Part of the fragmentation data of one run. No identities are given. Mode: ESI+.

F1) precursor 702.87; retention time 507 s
++++, > 50 % at m/z 226.95.
+++, 20–50 % at m/z 158.96.
++, 5–20 % at m/z 72.04 / 75.08 / 90.98 / 102.56 / 152.34 / 177.98 / 199.16 / 247.14 / 254.92 / 294.95 / 401.31 / 433.28 / 439.14 / 499.38 / 563.35 / 626.39 / 670.43 / 685.01 / 699.63 / 700.54.

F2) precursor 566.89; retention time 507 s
++++, > 50 % at m/z 158.96 / 226.95.
+++, 20–50 % at m/z 82.23 / 133.99 / 148.96 / 227.95 / 368.82 / 563.40.
++, 5–20 % at m/z 55.73 / 83.52 / 123.12 / 128.84 / 152.85 / 176.99 / 228.95 / 248.20 / 324.20 / 327.22 / 499.37 / 564.46 / 564.84 / 566.85.

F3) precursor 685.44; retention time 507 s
++++, > 50 % at m/z 685.44.
+++, 20–50 % at m/z 158.98 / 200.95 / 212.00 / 343.23 / 429.28 / 533.04 / 556.83 / 651.69 / 683.44 / 683.63 / 685.58 / 685.63.
++, 5–20 % at m/z 114.35 / 167.47 / 220.93 / 414.20 / 501.46 / 585.46 / 610.80 / 613.43 / 683.70.

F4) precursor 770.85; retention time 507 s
++++, > 50 % at m/z 226.95 / 362.93.
+++, 20–50 % at m/z 158.96 / 767.71 / 770.62.
++, 5–20 % at m/z 83.47 / 97.83 / 115.26 / 147.99 / 159.97 / 178.18 / 197.08 / 263.12 / 288.59 / 365.24 / 430.32 / 432.35 / 468.90 / 526.67 / 625.39 / 711.62 / 770.68.

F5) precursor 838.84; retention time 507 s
++++, > 50 % at m/z 226.95.
+++, 20–50 % at m/z 158.97 / 301.22 / 362.92 / 430.92.
++, 5–20 % at m/z 59.13 / 98.69 / 124.65 / 135.00 / 171.04 / 175.12 / 200.96 / 351.12 / 363.95 / 474.90 / 498.89 / 577.06 / 592.86 / 699.61 / 725.60 / 818.26 / 838.77.

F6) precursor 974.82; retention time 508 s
++++, > 50 % at m/z 226.95.
+++, 20–50 % at m/z 158.96 / 430.92.
++, 5–20 % at m/z 47.76 / 93.35 / 144.95 / 155.97 / 177.09 / 200.61 / 238.16 / 242.43 / 301.21 / 362.93 / 371.16 / 434.88 / 437.23 / 503.12 / 514.79 / 637.29 / 687.45 / 699.37 / 881.90.

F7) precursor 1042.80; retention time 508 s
++++, > 50 % at m/z 226.95 / 362.93 / 430.91 / 566.88.
+++, 20–50 % at m/z 133.99 / 152.97 / 175.90 / 181.05 / 184.64 / 227.66 / 284.95 / 308.17 / 380.53 / 383.18 / 399.22 / 439.88 / 444.25 / 498.90 / 633.13 / 635.32 / 653.76 / 1042.71.

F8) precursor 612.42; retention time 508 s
++++, > 50 % at m/z 612.41.
+++, 20–50 % at m/z 147.08 / 161.06 / 283.26 / 335.86 / 552.42 / 612.15.
++, 5–20 % at m/z 56.24 / 64.92 / 128.95 / 165.09 / 169.04 / 195.10 / 230.93 / 249.07 / 347.25 / 403.31 / 550.47 / 563.36 / 609.35 / 609.40 / 610.41.

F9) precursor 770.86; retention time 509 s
++++, > 50 % at m/z 226.95.
+++, 20–50 % at m/z 158.96 / 362.92.
++, 5–20 % at m/z 88.32 / 173.02 / 179.07 / 191.14 / 235.13 / 279.14 / 327.75 / 351.06 / 363.92 / 366.80 / 387.22 / 426.87 / 430.91 / 540.58 / 559.41 / 691.44 / 713.60 / 767.56 / 768.65.

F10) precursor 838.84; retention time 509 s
++++, > 50 % at m/z 226.95.
+++, 20–50 % at m/z 158.96 / 294.94 / 362.93.
++, 5–20 % at m/z 87.51 / 97.05 / 151.11 / 167.16 / 181.09 / 228.96 / 229.29 / 295.94 / 299.02 / 301.21 / 336.99 / 347.38 / 430.91 / 500.93 / 528.82 / 563.37 / 583.92 / 604.77.

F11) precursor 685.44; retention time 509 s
++++, > 50 % at m/z 685.44.
+++, 20–50 % at m/z 685.58.
++, 5–20 % at m/z 48.28 / 162.94 / 177.12 / 178.11 / 209.08 / 221.14 / 226.95 / 235.13 / 246.11 / 293.09 / 330.88 / 411.19 / 509.30 / 557.49 / 583.52 / 611.88 / 664.08 / 682.68 / 682.89 / 683.64.

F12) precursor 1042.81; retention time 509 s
++++, > 50 % at m/z 226.95.
+++, 20–50 % at m/z 362.93 / 430.91 / 498.91.
++, 5–20 % at m/z 90.98 / 175.55 / 294.94 / 295.95 / 307.92 / 385.21 / 407.37 / 420.85 / 432.92 / 476.77 / 504.74 / 566.35 / 566.88 / 813.73 / 837.17 / 849.55 / 894.17 / 1005.65.

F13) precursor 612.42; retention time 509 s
++++, > 50 % at m/z 612.42.
+++, 20–50 % at m/z 116.98 / 175.13 / 213.11 / 243.08 / 270.98 / 283.25 / 327.17 / 390.86 / 461.28 / 515.44 / 528.43 / 530.74 / 534.85 / 545.51 / 577.37 / 577.41 / 591.40 / 597.40 / 609.39 / 610.39 / 612.35.

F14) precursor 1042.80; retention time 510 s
++++, > 50 % at m/z 226.95 / 430.91 / 566.88.
+++, 20–50 % at m/z 48.39 / 152.76 / 158.97 / 167.90 / 227.96 / 288.66 / 294.93 / 333.14 / 362.94 / 498.90 / 498.97 / 499.91 / 571.89 / 672.82 / 678.75 / 685.43 / 716.79 / 817.58 / 1042.85.

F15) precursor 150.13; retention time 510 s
++++, > 50 % at m/z 133.08 / 135.11.
+++, 20–50 % at m/z 56.54 / 86.51 / 91.05 / 120.06 / 120.08 / 121.09 / 134.09.
++, 5–20 % at m/z 119.06 / 134.89 / 135.13.

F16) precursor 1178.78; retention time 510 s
++++, > 50 % at m/z 226.95.
+++, 20–50 % at m/z 63.30 / 158.96 / 159.04 / 229.95 / 294.93 / 362.93 / 430.91 / 472.80 / 498.90 / 566.88 / 783.79 / 788.85 / 792.82.
++, 5–20 % at m/z 73.62 / 142.67 / 227.95 / 301.24 / 364.93 / 420.89 / 582.85 / 702.87.

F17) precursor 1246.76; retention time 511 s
++++, > 50 % at m/z 158.96 / 227.95 / 362.93.
+++, 20–50 % at m/z 212.10 / 226.95 / 335.19 / 337.10 / 355.12 / 622.80 / 631.53 / 634.91 / 702.87 / 721.90 / 753.68 / 766.52 / 789.74 / 829.72 / 881.06 / 895.33 / 987.38 / 1049.20 / 1205.11.

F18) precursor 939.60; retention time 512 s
++++, > 50 % at m/z 939.60.
+++, 20–50 % at m/z 226.96.
++, 5–20 % at m/z 109.58 / 128.96 / 147.61 / 149.02 / 158.96 / 189.07 / 193.40 / 218.92 / 242.93 / 352.83 / 414.22 / 430.92 / 457.84 / 505.16 / 512.49 / 517.27 / 552.29 / 583.37 / 661.45 / 766.83.

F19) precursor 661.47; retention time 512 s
++++, > 50 % at m/z 91.05 / 661.45.
+++, 20–50 % at m/z 105.07 / 158.97 / 198.09 / 207.06 / 226.94 / 242.93 / 252.89 / 252.93 / 265.10 / 305.17 / 305.21 / 383.15 / 384.13 / 386.18 / 439.19 / 449.40 / 575.86 / 595.50 / 600.47 / 661.40.

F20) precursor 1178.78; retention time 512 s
++++, > 50 % at m/z 226.95 / 430.91.
+++, 20–50 % at m/z 146.65 / 228.96 / 243.95 / 259.17 / 278.19 / 294.94 / 362.93 / 432.93 / 487.37 / 495.30 / 503.26 / 566.92 / 569.40 / 577.28 / 591.41 / 595.27 / 629.99 / 639.50 / 690.76 / 865.22.

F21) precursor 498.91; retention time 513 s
++++, > 50 % at m/z 158.96 / 226.95.
+++, 20–50 % at m/z 90.97 / 109.10 / 463.27.
++, 5–20 % at m/z 52.19 / 156.09 / 162.94 / 300.90 / 310.17 / 324.18 / 348.22 / 407.19 / 415.24 / 495.84 / 496.25 / 496.36 / 496.82 / 497.33 / 498.80 / 499.19 / 499.30.

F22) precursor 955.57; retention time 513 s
++++, > 50 % at m/z 158.97 / 226.95 / 955.58.
+++, 20–50 % at m/z 55.79 / 163.11 / 191.47 / 291.15 / 294.93 / 304.68 / 309.14 / 336.92 / 391.20 / 401.92 / 426.13 / 430.92 / 434.42 / 588.27 / 646.94 / 850.70 / 885.88 / 894.68 / 937.67.

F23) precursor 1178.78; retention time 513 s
++++, > 50 % at m/z 226.95 / 430.91.
+++, 20–50 % at m/z 159.97 / 203.07 / 227.95 / 242.93 / 329.23 / 362.92 / 383.26 / 412.14 / 414.18 / 437.15 / 464.37 / 550.75 / 608.86 / 610.92 / 634.88 / 676.79 / 741.51 / 904.74 / 916.41 / 1007.36.

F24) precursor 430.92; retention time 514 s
++++, > 50 % at m/z 158.96 / 178.08 / 226.95 / 315.16 / 431.27 / 431.31.
+++, 20–50 % at m/z 76.18 / 113.36 / 132.83 / 159.98 / 244.68 / 263.13 / 277.13 / 311.79 / 319.18 / 340.74 / 360.23 / 362.11 / 371.28 / 373.19 / 429.31 / 429.40.

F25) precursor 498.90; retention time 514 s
++++, > 50 % at m/z 158.96.
+++, 20–50 % at m/z 90.98 / 203.96 / 226.95 / 237.11 / 271.03 / 275.11 / 320.90 / 385.23 / 496.32 / 496.90.
++, 5–20 % at m/z 108.49 / 178.90 / 230.93 / 256.22 / 300.91 / 309.17 / 314.17 / 322.15 / 368.26 / 413.20 / 445.32.

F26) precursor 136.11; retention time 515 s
++++, > 50 % at m/z 106.06 / 120.08 / 121.09 / 136.11.
+++, 20–50 % at m/z 61.99 / 98.97 / 106.10 / 108.07 / 111.13 / 122.10.

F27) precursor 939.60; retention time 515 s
++++, > 50 % at m/z 226.95 / 939.59.
+++, 20–50 % at m/z 136.42 / 158.97 / 209.49 / 219.17 / 226.99 / 249.18 / 275.13 / 278.20 / 333.29 / 362.92 / 430.89 / 430.92 / 459.41 / 460.97 / 498.90 / 686.96 / 709.78 / 770.53 / 838.85 / 937.77.

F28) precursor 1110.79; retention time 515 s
++++, > 50 % at m/z 226.95 / 430.91 / 498.90.
+++, 20–50 % at m/z 50.41 / 71.91 / 98.47 / 119.56 / 133.00 / 135.01 / 135.01 / 158.96 / 224.70 / 227.03 / 294.95 / 362.93 / 502.89 / 558.82 / 566.33 / 566.89 / 640.21 / 765.73 / 1052.75.

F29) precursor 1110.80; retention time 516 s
++++, > 50 % at m/z 226.95 / 362.93.
+++, 20–50 % at m/z 71.70 / 135.00 / 140.64 / 158.96 / 205.80 / 227.95 / 256.62 / 295.54 / 295.95 / 378.90 / 379.94 / 430.91 / 498.34 / 498.89 / 511.78 / 741.79 / 765.54 / 771.74 / 826.85.
++, 5–20 % at m/z 359.21.

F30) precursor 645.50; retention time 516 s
++++, > 50 % at m/z 123.08 / 158.95 / 163.37 / 223.12 / 243.95 / 308.89 / 312.88 / 330.88 / 344.84 / 347.18 / 414.83 / 431.39 / 444.23 / 474.40 / 611.41 / 621.35 / 626.40 / 642.43 / 642.48 / 643.52 / 645.49.
+++, 20–50 % at m/z 160.90.

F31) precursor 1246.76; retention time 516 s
++++, > 50 % at m/z 158.96 / 226.95 / 362.93 / 430.92.
+++, 20–50 % at m/z 82.37 / 120.99 / 223.09 / 294.94 / 312.40 / 451.64 / 453.19 / 465.27 / 502.37 / 512.83 / 566.89 / 634.91 / 683.76 / 697.60 / 702.86 / 817.89 / 940.75 / 975.83.

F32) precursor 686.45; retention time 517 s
++++, > 50 % at m/z 686.44.
+++, 20–50 % at m/z 158.97 / 163.07 / 232.93 / 352.84 / 475.30 / 490.88 / 663.78 / 668.14 / 682.93 / 684.25 / 684.46 / 686.79.
++, 5–20 % at m/z 216.13 / 235.12 / 371.20 / 384.85 / 443.19 / 553.46 / 585.49 / 651.42 / 683.62.

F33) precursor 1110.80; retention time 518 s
++++, > 50 % at m/z 226.95.
+++, 20–50 % at m/z 158.96 / 211.19 / 301.21 / 362.92 / 399.17 / 430.91 / 455.10 / 498.92 / 634.88 / 829.74.
++, 5–20 % at m/z 227.96 / 299.20 / 328.95 / 334.75 / 370.12 / 411.91 / 499.92 / 583.02 / 634.93 / 771.35 / 805.85.

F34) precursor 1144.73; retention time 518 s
++++, > 50 % at m/z 158.97 / 226.95 / 509.35 / 1144.72.
+++, 20–50 % at m/z 219.17 / 230.94 / 242.93 / 364.21 / 420.88 / 452.52 / 466.23 / 505.29 / 557.39 / 560.77 / 631.54 / 657.44 / 762.93 / 791.01 / 806.47 / 875.65 / 877.70 / 1039.55.

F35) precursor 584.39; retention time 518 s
++++, > 50 % at m/z 226.94 / 555.36 / 584.39.
+++, 20–50 % at m/z 115.08 / 123.04 / 203.10 / 233.12 / 315.19 / 339.15 / 348.91 / 411.28 / 416.27 / 455.24 / 471.34 / 501.42 / 514.34 / 527.43 / 531.44 / 533.65 / 563.34 / 581.05 / 582.45.

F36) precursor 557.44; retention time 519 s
++++, > 50 % at m/z 557.43 / 557.47.
+++, 20–50 % at m/z 162.94 / 226.95 / 226.98 / 263.11 / 341.20 / 415.21 / 434.89 / 468.62 / 474.27 / 502.52 / 502.80 / 513.42 / 525.86 / 539.66 / 554.94 / 555.35 / 557.38.
++, 5–20 % at m/z 353.22 / 469.30 / 554.52.

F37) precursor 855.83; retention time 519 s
++++, > 50 % at m/z 226.95.
+++, 20–50 % at m/z 193.88 / 228.96 / 235.13 / 244.93 / 264.20 / 329.23 / 359.31 / 362.92 / 363.94 / 364.95 / 378.91 / 386.26 / 402.25 / 410.28 / 430.91 / 451.18 / 505.16 / 598.57 / 684.47 / 818.74 / 853.77.

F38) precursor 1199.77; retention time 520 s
++++, > 50 % at m/z 226.95 / 1199.77.
+++, 20–50 % at m/z 102.93 / 158.96 / 206.06 / 219.18 / 227.96 / 294.94 / 301.22 / 312.95 / 336.93 / 362.94 / 430.91 / 474.94 / 583.89 / 687.81 / 719.47 / 814.42 / 908.83 / 910.86 / 922.59 / 1198.00.

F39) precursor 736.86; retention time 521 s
++++, > 50 % at m/z 226.95.
+++, 20–50 % at m/z 90.98 / 158.96 / 168.15 / 291.95 / 327.01 / 334.85 / 380.94 / 381.30 / 457.42 / 571.45 / 574.19 / 591.38 / 653.48 / 699.47 / 700.46 / 701.42 / 704.99 / 716.50 / 733.55 / 735.19 / 736.50.

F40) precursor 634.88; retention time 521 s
++++, > 50 % at m/z 158.96 / 226.95.
+++, 20–50 % at m/z 87.18 / 90.98 / 117.37 / 126.56 / 138.53 / 193.08 / 201.12 / 271.92 / 298.94 / 362.93 / 406.22 / 451.05 / 474.95 / 619.73 / 621.98 / 632.40 / 632.56 / 633.09 / 633.38 / 634.77.

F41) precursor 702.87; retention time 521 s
++++, > 50 % at m/z 158.96 / 226.95.
+++, 20–50 % at m/z 362.93.
++, 5–20 % at m/z 56.50 / 102.04 / 117.67 / 137.06 / 226.57 / 226.63 / 226.90 / 226.98 / 227.96 / 277.60 / 371.17 / 375.18 / 402.85 / 430.91 / 453.18 / 453.29 / 465.92 / 660.07 / 700.97.

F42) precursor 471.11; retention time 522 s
++++, > 50 % at m/z 116.05 / 172.11.
+++, 20–50 % at m/z 77.82 / 107.05 / 128.14 / 132.99 / 149.14 / 172.15 / 174.10 / 204.09 / 231.11 / 237.09 / 263.86 / 285.04 / 286.03 / 304.16 / 339.14 / 469.38 / 469.41 / 471.30 / 471.34.
++, 5–20 % at m/z 356.08.

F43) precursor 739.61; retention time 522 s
++++, > 50 % at m/z 226.95 / 381.30.
+++, 20–50 % at m/z 362.93 / 382.30 / 736.47 / 737.51 / 739.70.
++, 5–20 % at m/z 74.43 / 79.09 / 135.00 / 175.09 / 178.99 / 208.87 / 249.07 / 276.15 / 320.87 / 355.08 / 406.92 / 496.37 / 679.44 / 723.65 / 737.58.

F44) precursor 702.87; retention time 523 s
++++, > 50 % at m/z 226.95.
+++, 20–50 % at m/z 158.96.
++, 5–20 % at m/z 59.90 / 131.52 / 141.70 / 181.81 / 209.09 / 226.99 / 313.26 / 343.52 / 349.26 / 517.50 / 534.44 / 624.83 / 627.08 / 653.51 / 654.88 / 669.44 / 674.91 / 699.52 / 699.98 / 700.61.

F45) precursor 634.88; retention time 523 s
++++, > 50 % at m/z 158.96 / 226.95.
++, 5–20 % at m/z 56.55 / 68.32 / 97.99 / 115.08 / 125.13 / 151.48 / 163.00 / 173.86 / 185.87 / 215.12 / 227.16 / 227.98 / 251.13 / 318.26 / 377.24 / 487.36 / 521.30 / 521.37 / 522.35 / 545.45.

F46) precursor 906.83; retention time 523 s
++++, > 50 % at m/z 226.95 / 362.93.
++, 5–20 % at m/z 47.65 / 158.96 / 223.39 / 227.95 / 228.96 / 240.84 / 262.86 / 270.96 / 294.95 / 298.92 / 355.19 / 430.92 / 498.91 / 510.85 / 566.35 / 634.39 / 851.07 / 859.23 / 903.61 / 906.51.

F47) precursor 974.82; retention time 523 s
++++, > 50 % at m/z 226.95 / 362.93 / 430.91.
+++, 20–50 % at m/z 58.00 / 64.62 / 135.01 / 158.96 / 197.22 / 298.92 / 363.00 / 363.93 / 366.90 / 498.90 / 598.45 / 702.44.
++, 5–20 % at m/z 128.17 / 281.11 / 303.15 / 313.10 / 613.57 / 615.27 / 676.97.

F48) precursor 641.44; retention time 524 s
++++, > 50 % at m/z 641.43.
+++, 20–50 % at m/z 109.11 / 117.08 / 132.99 / 158.97 / 226.95 / 231.06 / 311.29 / 332.18 / 372.19 / 390.26 / 438.29 / 606.35 / 641.38 / 641.59.
++, 5–20 % at m/z 101.06 / 158.85 / 285.10 / 337.23 / 379.91 / 443.12 / 555.48.

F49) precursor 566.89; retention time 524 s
++++, > 50 % at m/z 158.96 / 226.95.
++, 5–20 % at m/z 52.88 / 90.98 / 121.11 / 123.08 / 124.29 / 134.02 / 159.97 / 182.08 / 227.96 / 232.07 / 340.87 / 364.98 / 469.33 / 473.00 / 496.35 / 496.85 / 504.83 / 533.35 / 564.36 / 566.68.

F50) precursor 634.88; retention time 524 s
++++, > 50 % at m/z 158.96 / 226.95.
++, 5–20 % at m/z 100.11 / 109.98 / 135.00 / 136.17 / 158.99 / 159.97 / 186.36 / 191.07 / 227.08 / 251.17 / 283.26 / 339.09 / 377.26 / 415.34 / 464.34 / 483.79 / 524.86 / 593.79 / 610.10 / 633.15.

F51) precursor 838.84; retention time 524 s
++++, > 50 % at m/z 226.95.
+++, 20–50 % at m/z 158.96.
++, 5–20 % at m/z 57.30 / 83.77 / 107.30 / 174.22 / 205.84 / 224.95 / 226.99 / 227.96 / 270.99 / 275.16 / 294.94 / 362.93 / 379.92 / 430.92 / 445.36 / 506.91 / 642.13 / 674.80 / 701.37 / 838.57.

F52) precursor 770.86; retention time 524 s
++++, > 50 % at m/z 226.95.
+++, 20–50 % at m/z 158.96 / 362.93.
++, 5–20 % at m/z 115.20 / 136.10 / 140.04 / 149.15 / 155.73 / 193.09 / 197.83 / 226.98 / 305.15 / 315.13 / 317.23 / 344.26 / 380.77 / 388.85 / 430.90 / 473.44 / 712.61 / 713.69 / 770.54.

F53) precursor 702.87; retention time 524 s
++++, > 50 % at m/z 158.97 / 226.95.
+++, 20–50 % at m/z 294.94 / 362.93 / 619.77 / 699.47 / 699.60 / 700.62 / 702.47 / 703.14.
++, 5–20 % at m/z 52.75 / 128.59 / 136.01 / 156.99 / 161.02 / 200.16 / 282.99 / 445.34 / 477.00 / 614.75 / 677.79 / 699.66.

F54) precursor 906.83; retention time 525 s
++++, > 50 % at m/z 226.95 / 430.92.
+++, 20–50 % at m/z 158.96 / 294.95 / 362.93 / 363.93.
++, 5–20 % at m/z 85.73 / 87.84 / 127.08 / 141.82 / 155.78 / 165.08 / 181.35 / 217.04 / 227.96 / 350.08 / 431.91 / 583.90 / 601.57 / 767.70 / 841.51 / 905.32.

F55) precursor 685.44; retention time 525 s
++++, > 50 % at m/z 685.43.
+++, 20–50 % at m/z 669.94 / 685.58 / 685.64.
++, 5–20 % at m/z 140.96 / 154.07 / 226.95 / 298.90 / 411.28 / 473.40 / 496.59 / 563.38 / 575.87 / 618.58 / 651.28 / 653.46 / 661.96 / 665.07 / 665.12 / 682.85 / 683.63 / 685.20.

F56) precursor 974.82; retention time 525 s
++++, > 50 % at m/z 158.96 / 226.95 / 430.91.
+++, 20–50 % at m/z 73.50 / 198.20 / 204.44 / 230.94 / 232.73 / 362.93 / 406.91 / 449.39 / 732.55 / 815.82 / 846.76.
++, 5–20 % at m/z 152.60 / 216.93 / 294.97 / 345.98 / 362.96 / 461.90 / 640.97 / 731.49.

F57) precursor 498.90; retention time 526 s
++++, > 50 % at m/z 158.96.
+++, 20–50 % at m/z 126.23 / 226.95 / 298.91.
++, 5–20 % at m/z 162.93 / 184.89 / 214.12 / 228.97 / 230.93 / 234.12 / 252.87 / 289.22 / 311.14 / 319.22 / 320.86 / 399.24 / 419.26 / 443.25 / 492.32 / 496.33 / 496.82 / 499.26.

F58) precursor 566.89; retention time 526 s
++++, > 50 % at m/z 158.96 / 226.95.
+++, 20–50 % at m/z 46.65.
++, 5–20 % at m/z 90.97 / 91.20 / 111.06 / 119.44 / 155.29 / 162.94 / 167.26 / 178.99 / 209.08 / 232.10 / 293.13 / 310.31 / 362.86 / 415.24 / 432.35 / 475.28 / 516.86 / 563.37 / 563.86.

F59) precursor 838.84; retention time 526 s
++++, > 50 % at m/z 226.95.
+++, 20–50 % at m/z 158.97 / 362.93 / 430.91.
++, 5–20 % at m/z 49.13 / 137.66 / 220.93 / 232.01 / 270.93 / 351.71 / 362.98 / 375.21 / 431.91 / 477.32 / 497.98 / 519.86 / 706.39 / 771.46 / 772.93 / 809.90 / 818.55 / 836.55.

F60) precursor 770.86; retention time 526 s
++++, > 50 % at m/z 226.95.
+++, 20–50 % at m/z 158.96 / 362.92.
++, 5–20 % at m/z 90.97 / 124.64 / 129.59 / 149.09 / 162.76 / 179.67 / 192.57 / 200.96 / 291.43 / 381.24 / 390.89 / 430.92 / 562.36 / 615.09 / 633.40 / 689.47 / 735.89 / 746.50 / 753.46.

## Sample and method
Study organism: Actinomyces
Instrument: maXis
Study: ICBG Stuffs Upload
Accession: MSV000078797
